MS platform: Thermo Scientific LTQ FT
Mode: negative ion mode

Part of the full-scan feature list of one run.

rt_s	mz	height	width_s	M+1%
2959	1223.304	2.8e5	12	141
2959	679.165	1.2e5	18	82
2959	851.176	1.0e5	20	41
2961	271.061	6.5e6	22	16
2961	838.186	8.6e4	18	-
2961	1359.338	8.0e4	13	106
2961	1359.673	5.9e4	15	146
2961	1178.628	5.1e4	13	128
2962	543.129	8.0e6	18	31
2962	657.123	1.5e5	22	37
2962	962.226	1.1e5	18	-
2962	1098.260	7.5e4	15	149
2962	607.050	5.6e4	25	38
2962	317.067	5.1e4	27	-
2962	877.122	5.0e4	18	-
2964	565.112	2.4e5	22	-
2964	763.100	2.1e5	25	46
2964	826.190	6.9e4	22	-
2966	605.052	1.2e5	25	-
2966	385.054	1.0e5	30	-
2966	580.111	4.6e4	23	-
2967	892.242	8.2e4	25	57
2971	339.049	1.0e5	14	21
2971	620.172	6.7e4	15	-
2971	491.031	4.6e4	14	30
3006	301.072	1.5e5	17	17
3027	620.171	8.0e4	22	-
3029	271.061	1.9e6	17	17
3029	543.129	1.6e6	12	33
3029	339.049	1.1e5	20	14
3029	763.099	1.0e5	14	40
3029	491.031	9.3e4	17	24
3029	317.067	6.4e4	17	17
3029	385.054	5.1e4	22	19
3068	301.072	9.9e4	16	18
3403	803.213	9.6e4	13	45
3404	252.043	2.5e5	20	17
3404	755.109	7.4e4	16	42
3404	616.176	6.8e4	21	33
3406	267.066	3.0e6	18	16
3406	487.035	1.1e5	20	26
3406	649.133	6.0e4	16	47
3407	535.139	1.9e6	13	35
3407	335.054	1.1e5	20	18
3407	313.072	7.4e4	20	19
3774	681.301	7.6e4	14	31
3842	555.131	5.3e4	12	30
3908	702.512	8.5e4	551	-
3908	728.528	6.4e4	549	-
3945	595.292	5.5e4	16	27
4014	476.279	1.1e5	14	24
4058	555.132	1.1e5	14	32
4074	476.280	1.1e5	13	24
4666	981.584	1.1e5	35	57
4733	687.580	5.8e4	340	-
4775	819.530	4.6e4	49	50
